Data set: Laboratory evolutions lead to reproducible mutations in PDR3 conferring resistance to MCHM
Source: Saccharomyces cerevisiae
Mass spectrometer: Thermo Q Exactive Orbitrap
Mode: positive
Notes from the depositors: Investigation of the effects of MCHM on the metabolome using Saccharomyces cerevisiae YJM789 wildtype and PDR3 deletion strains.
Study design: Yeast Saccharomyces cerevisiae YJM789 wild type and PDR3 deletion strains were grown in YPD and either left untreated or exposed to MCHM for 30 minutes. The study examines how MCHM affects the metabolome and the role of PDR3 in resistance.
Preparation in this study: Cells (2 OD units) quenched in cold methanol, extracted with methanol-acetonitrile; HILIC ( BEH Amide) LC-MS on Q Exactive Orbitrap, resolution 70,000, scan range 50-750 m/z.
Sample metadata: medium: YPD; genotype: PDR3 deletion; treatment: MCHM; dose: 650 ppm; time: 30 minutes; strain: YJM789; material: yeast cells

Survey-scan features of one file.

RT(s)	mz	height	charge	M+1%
49	231.098	7.1e5	-	-
49	181.097	4.1e5	-	-
49	280.166	2.0e5	-	-
49	192.102	2.0e5	-	-
49	216.102	1.7e5	-	-
49	443.334	1.5e5	-	-
49	473.345	1.4e5	-	-
49	101.116	1.4e5	-	-
49	383.277	1.4e5	-	-
49	160.145	1.4e5	-	-
49	373.220	1.3e5	-	-
49	329.230	1.1e5	-	-
49	287.147	8.6e4	-	-
50	99.092	2.3e6	-	-
50	341.267	1.8e6	1	18
50	141.102	8.3e5	-	-
50	109.077	5.8e5	-	-
50	369.298	5.6e5	1	27
50	236.128	4.9e5	-	-
50	305.157	3.8e5	-	-
50	173.079	3.4e5	-	-
50	148.994	2.4e5	-	-
50	399.272	2.3e5	-	-
50	87.045	2.2e5	-	-
50	168.099	2.2e5	-	-
50	192.160	2.0e5	-	-
50	149.056	2.0e5	-	-
50	295.152	1.8e5	-	-
50	190.993	1.3e5	-	-
50	443.298	1.2e5	-	-
50	245.129	1.0e5	-	-
50	443.225	7.8e4	-	-
50	166.087	2.7e6	1	10
50	155.129	1.6e6	-	-
50	202.144	1.5e6	1	14
50	217.105	1.3e6	-	-
50	124.087	1.2e6	-	-
50	188.128	1.1e6	1	11
50	229.155	1.0e6	1	12
50	133.076	9.8e5	-	-
